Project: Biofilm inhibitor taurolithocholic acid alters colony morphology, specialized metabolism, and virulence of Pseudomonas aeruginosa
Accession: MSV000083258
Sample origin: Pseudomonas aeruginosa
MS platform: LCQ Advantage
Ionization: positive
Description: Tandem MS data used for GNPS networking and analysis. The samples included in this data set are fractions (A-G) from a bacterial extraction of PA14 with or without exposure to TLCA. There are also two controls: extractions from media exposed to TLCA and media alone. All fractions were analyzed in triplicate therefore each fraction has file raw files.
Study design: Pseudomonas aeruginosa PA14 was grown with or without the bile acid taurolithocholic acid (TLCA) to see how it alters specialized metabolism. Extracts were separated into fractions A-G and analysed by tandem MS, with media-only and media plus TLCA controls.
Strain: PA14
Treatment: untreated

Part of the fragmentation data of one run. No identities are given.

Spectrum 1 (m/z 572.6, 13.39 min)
212.0; 739
218.8; 271
235.0; 141
249.3; 1000
269.7; 364
311.0; 128
322.9; 87
347.2; 485
351.7; 193
371.5; 253
411.4; 112
427.1; 310
430.7; 293
444.8; 281
445.5; 73
457.8; 396
477.8; 302
501.3; 60
530.9; 549
534.7; 44
537.2; 507

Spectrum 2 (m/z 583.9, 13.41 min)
202.8; 57
243.5; 122
271.7; 593
311.1; 287
353.0; 172
357.3; 278
365.7; 103
379.1; 83
390.1; 1000
402.1; 127
453.1; 123
493.2; 57
494.0; 75
502.8; 66
539.0; 170
566.4; 100

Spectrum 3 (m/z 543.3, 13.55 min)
159.9; 267
234.8; 266
236.7; 199
247.6; 471
249.7; 305
267.1; 289
278.7; 202
293.1; 463
311.0; 395
322.2; 227
322.8; 1000
324.0; 219
336.7; 158
345.5; 130
367.8; 97
396.3; 395
406.2; 203
425.2; 210
456.2; 230
457.3; 130
468.7; 101
481.3; 107
495.1; 284
501.3; 143
507.9; 112
511.3; 168
515.1; 379
516.8; 188

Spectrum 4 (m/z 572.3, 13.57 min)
278.8; 132
382.1; 148
399.0; 67
423.9; 185
432.9; 316
433.8; 1000
434.7; 357
458.0; 45
487.1; 68
514.0; 60
572.1; 182

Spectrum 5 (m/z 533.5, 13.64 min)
175.6; 246
198.7; 329
219.0; 382
221.1; 350
248.7; 297
256.3; 143
264.7; 262
278.0; 622
278.8; 955
282.9; 281
293.2; 251
312.7; 1000
319.0; 230
323.1; 123
323.7; 157
337.9; 773
362.1; 252
374.5; 146
380.6; 147
406.8; 987
420.6; 207
468.8; 329
471.2; 272
485.0; 461
492.1; 127
512.5; 454
515.2; 223
516.3; 487

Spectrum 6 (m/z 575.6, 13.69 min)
248.5; 157
249.8; 186
264.7; 161
278.6; 635
281.5; 176
299.8; 370
305.1; 301
319.9; 508
352.3; 143
365.4; 142
366.6; 419
383.3; 669
387.8; 661
410.7; 292
428.6; 210
437.1; 285
443.0; 367
463.6; 342
477.2; 493
496.6; 569
511.6; 132
523.7; 188
527.1; 466
531.0; 341
543.1; 96
547.9; 167
557.1; 1000
568.8; 207

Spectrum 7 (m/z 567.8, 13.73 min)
206.3; 184
219.8; 87
237.9; 54
263.1; 135
270.9; 46
278.2; 450
303.4; 615
327.8; 478
339.5; 74
345.3; 333
366.0; 235
367.0; 191
369.8; 1000
391.1; 176
496.2; 436
533.7; 712
541.5; 269
548.8; 46

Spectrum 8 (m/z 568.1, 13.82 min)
177.2; 503
190.7; 126
232.6; 271
249.2; 119
253.8; 489
258.9; 174
275.8; 299
286.2; 98
293.9; 518
299.2; 191
306.7; 231
315.4; 592
324.3; 775
327.4; 1000
328.1; 380
332.3; 239
337.7; 823
352.5; 476
371.2; 88
379.7; 142
387.4; 68
398.9; 104
414.2; 87
445.5; 51
481.0; 767
499.6; 491
500.9; 407
568.3; 85

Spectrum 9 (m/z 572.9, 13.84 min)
253.4; 96
297.9; 1000
315.3; 173
324.2; 251
336.5; 113
340.9; 143
345.3; 272
350.8; 113
351.5; 165
433.4; 976
434.3; 729
479.1; 142

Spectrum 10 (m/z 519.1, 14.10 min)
260.1; 1000
279.9; 386
330.0; 124
365.1; 64
393.8; 42
472.9; 84
501.0; 69
518.8; 196

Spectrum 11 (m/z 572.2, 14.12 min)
170.6; 359
181.6; 497
193.6; 465
218.7; 105
220.9; 147
228.3; 205
234.7; 217
247.8; 62
259.8; 41
268.1; 576
278.1; 450
312.5; 387
345.1; 109
351.6; 66
359.2; 253
360.9; 628
390.7; 186
399.2; 95
409.3; 488
413.3; 139
432.3; 781
454.8; 312
456.5; 658
476.0; 1000
513.0; 127
538.8; 103
571.9; 288
572.5; 71

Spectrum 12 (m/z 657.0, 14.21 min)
371.6; 87
431.0; 225
432.0; 475
485.9; 109
515.5; 200
541.3; 128
552.8; 104
612.9; 1000
641.9; 223
642.9; 49

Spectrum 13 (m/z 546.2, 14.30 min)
159.8; 76
209.9; 64
218.8; 102
227.6; 125
248.8; 304
251.6; 61
273.0; 74
278.6; 40
283.6; 199
285.7; 127
296.8; 151
306.7; 91
340.9; 81
366.9; 141
375.3; 131
387.2; 132
393.4; 74
437.8; 40
446.4; 37
459.8; 37
464.4; 189
492.5; 569
501.8; 76
507.7; 106
530.2; 315
533.8; 78
544.4; 168
546.3; 1000

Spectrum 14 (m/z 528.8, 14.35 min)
162.2; 138
174.7; 272
249.8; 346
352.2; 326
354.0; 110
376.6; 250
398.7; 63
419.2; 332
440.9; 170
446.4; 96
459.5; 607
483.8; 291
486.2; 344
490.8; 112
501.7; 343
511.1; 190
515.0; 792
524.3; 94
529.0; 1000

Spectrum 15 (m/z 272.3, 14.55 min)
271.2; 368
272.2; 1000

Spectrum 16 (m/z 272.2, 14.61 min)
271.2; 381
272.2; 1000

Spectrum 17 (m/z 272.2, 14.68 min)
270.7; 16
272.2; 1000

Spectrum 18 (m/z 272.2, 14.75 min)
271.2; 271
272.2; 1000

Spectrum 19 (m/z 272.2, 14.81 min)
271.2; 237
272.2; 1000

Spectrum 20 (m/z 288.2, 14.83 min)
162.0; 20
271.2; 5
288.1; 1000

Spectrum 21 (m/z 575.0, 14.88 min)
286.1; 176
287.1; 168
288.2; 1000

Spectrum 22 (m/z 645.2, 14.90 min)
314.9; 52
353.1; 125
354.4; 61
401.0; 49
418.2; 41
475.1; 122
493.9; 54
499.2; 1000
502.9; 123
532.1; 49
591.1; 58
627.3; 98
645.3; 295

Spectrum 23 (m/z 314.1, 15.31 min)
132.0; 14
159.1; 11
160.1; 11
162.1; 48
163.2; 6
172.1; 42
173.9; 35
184.1; 6
186.1; 6
187.8; 8
198.2; 18
200.1; 7
201.9; 11
210.2; 9
212.2; 14
214.0; 7
216.1; 31
217.3; 9
230.2; 15
296.2; 146
297.2; 28
314.1; 1000

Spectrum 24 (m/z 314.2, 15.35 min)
143.9; 6
146.0; 7
159.0; 13
160.2; 9
162.1; 43
172.0; 26
174.0; 27
175.0; 8
184.0; 14
185.1; 8
188.0; 7
198.2; 16
199.0; 8
200.1; 6
202.0; 8
216.1; 34
225.0; 6
226.1; 6
228.3; 6
230.2; 9
296.2; 131
297.2; 53
314.2; 1000

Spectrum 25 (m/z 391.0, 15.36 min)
149.0; 1000
166.7; 626
260.0; 91
260.7; 78
278.8; 743

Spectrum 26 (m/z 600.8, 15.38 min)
244.5; 234
245.1; 102
275.7; 446
308.1; 548
327.0; 65
333.0; 130
339.0; 104
341.1; 104
348.0; 147
349.7; 140
402.0; 227
439.6; 477
444.6; 50
447.3; 322
457.5; 239
461.8; 350
481.1; 250
537.0; 49
547.1; 155
554.6; 46
563.1; 389
563.9; 157
578.6; 1000
583.3; 495
597.6; 357
600.5; 290
601.2; 768

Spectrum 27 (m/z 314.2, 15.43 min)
132.0; 8
162.0; 56
163.3; 16
172.1; 23
173.1; 6
174.0; 37
175.1; 6
184.2; 12
198.2; 15
199.3; 15
202.2; 11
213.9; 15
216.2; 38
217.1; 9
230.1; 10
296.2; 112
297.2; 41
314.1; 1000

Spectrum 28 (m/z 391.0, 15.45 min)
149.0; 1000
166.7; 493
260.6; 113
278.7; 620

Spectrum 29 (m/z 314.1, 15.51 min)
146.1; 6
159.0; 8
160.2; 15
162.0; 71
162.9; 8
172.2; 35
173.9; 63
175.1; 8
184.1; 8
186.0; 7
198.1; 26
200.1; 18
202.1; 8
210.2; 7
214.1; 9
216.1; 43
216.9; 8
230.1; 18
244.1; 11
278.3; 6
296.2; 140
297.2; 42
314.1; 1000

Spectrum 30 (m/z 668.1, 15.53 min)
271.2; 120
281.5; 617
286.2; 241
382.4; 1000
402.1; 413
486.2; 89
497.3; 315
528.8; 212
635.4; 53
653.3; 171
668.4; 523

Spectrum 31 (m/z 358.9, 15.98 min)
135.0; 68
152.9; 261
170.8; 1000
188.6; 691
322.8; 83
340.7; 879

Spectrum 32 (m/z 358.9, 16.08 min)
134.9; 93
152.9; 324
170.8; 1000
187.8; 65
188.6; 797
322.6; 91
339.9; 40
340.8; 897

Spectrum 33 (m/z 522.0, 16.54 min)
170.8; 63
188.6; 58
340.9; 62
358.2; 172
358.8; 1000
504.7; 230

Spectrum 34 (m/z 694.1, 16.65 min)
206.3; 989
257.3; 720
265.3; 421
289.9; 258
295.8; 770
312.1; 387
335.9; 1000
427.0; 414
523.3; 528
572.7; 989
612.3; 862
632.1; 375
644.4; 619
694.4; 659

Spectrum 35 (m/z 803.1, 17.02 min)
248.0; 183
270.0; 79
287.7; 104
314.0; 222
412.9; 226
461.3; 292
503.3; 390
544.8; 258
574.6; 400
599.4; 309
617.2; 962
654.4; 501
656.3; 265
674.5; 203
733.9; 402
740.2; 272
785.1; 1000
789.9; 957

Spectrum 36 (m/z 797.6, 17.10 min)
275.2; 602
378.0; 292
399.1; 166
523.9; 310
533.6; 835
604.9; 414
673.7; 692
684.6; 553
724.1; 1000
754.1; 200
796.0; 161
797.7; 963

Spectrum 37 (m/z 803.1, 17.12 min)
287.7; 288
321.3; 302
377.7; 215
412.8; 150
445.0; 171
494.9; 347
510.3; 133
512.7; 108
518.8; 590
522.4; 67
533.1; 603
542.2; 581
572.2; 65
575.4; 189
604.7; 203
617.8; 55
655.1; 238
657.1; 1000
665.2; 174
689.6; 219
717.1; 235
728.7; 241
739.0; 373
753.1; 290
756.4; 256
779.2; 92
790.6; 264

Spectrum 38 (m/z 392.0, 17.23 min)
149.0; 1000
163.0; 52
166.8; 508
260.4; 193
278.7; 747

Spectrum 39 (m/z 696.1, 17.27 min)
360.8; 1000
500.7; 175
517.9; 875
558.2; 468
574.5; 54

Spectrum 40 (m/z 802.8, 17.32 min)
284.7; 104
324.7; 52
462.4; 572
463.1; 174
464.1; 169
513.5; 318
543.1; 83
574.8; 174
575.4; 316
593.2; 191
610.2; 226
632.3; 57
655.8; 523
675.7; 74
678.5; 122
679.5; 193
683.9; 226
718.3; 199
719.1; 501
724.4; 92
726.9; 294
739.1; 1000
740.1; 587
756.1; 224
757.1; 159
765.9; 301
769.8; 172
803.0; 794

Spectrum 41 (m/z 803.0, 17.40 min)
443.4; 107
446.6; 70
515.3; 153
527.5; 174
556.9; 68
605.4; 147
608.9; 182
625.3; 151
655.0; 105
656.2; 999
666.1; 217
717.0; 110
735.5; 62
739.0; 1000
740.2; 101
746.2; 82
757.1; 50
758.5; 43
768.1; 94
770.4; 72
777.7; 68

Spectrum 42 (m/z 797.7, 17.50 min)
392.3; 1000
551.2; 180
633.8; 180
778.9; 110
784.7; 184
797.6; 670

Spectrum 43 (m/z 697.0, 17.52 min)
273.4; 54
320.4; 248
353.9; 475
382.0; 104
402.4; 82
423.8; 98
485.1; 1000
567.1; 434
611.0; 375
615.0; 57
664.7; 435
670.2; 436
678.6; 529
679.4; 884
680.3; 349
697.1; 220

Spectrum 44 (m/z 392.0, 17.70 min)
149.0; 1000
166.7; 488
259.7; 52
260.5; 143
278.7; 667

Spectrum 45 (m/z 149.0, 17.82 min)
114.7; 73
116.6; 1000
129.8; 80
134.5; 592

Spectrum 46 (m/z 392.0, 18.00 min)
149.0; 1000
166.8; 459
180.6; 41
260.5; 160
278.7; 829

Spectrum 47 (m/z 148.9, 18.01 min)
89.6; 64
102.5; 44
104.6; 41
108.0; 55
116.6; 1000
129.7; 184
133.9; 207
134.6; 272

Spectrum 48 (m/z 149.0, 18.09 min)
84.8; 67
101.1; 76
107.0; 67
116.0; 77
116.7; 1000
130.0; 42
134.4; 112
148.8; 130

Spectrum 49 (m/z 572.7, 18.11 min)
176.8; 127
209.0; 81
220.0; 91
262.7; 108
276.1; 211
286.3; 89
301.8; 121
316.7; 75
317.8; 97
323.1; 131
336.2; 243
365.2; 141
369.2; 161
411.8; 345
419.5; 172
429.1; 143
442.8; 109
447.7; 172
469.0; 252
478.0; 105
513.0; 159
541.8; 190
546.7; 84
548.1; 133
554.2; 1000
555.1; 532
555.8; 92
571.2; 389

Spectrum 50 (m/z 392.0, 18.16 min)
149.0; 1000
166.7; 526
260.5; 230
278.7; 723

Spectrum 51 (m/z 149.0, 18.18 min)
101.6; 74
116.6; 1000
120.8; 90
129.9; 47
134.4; 373
148.6; 168
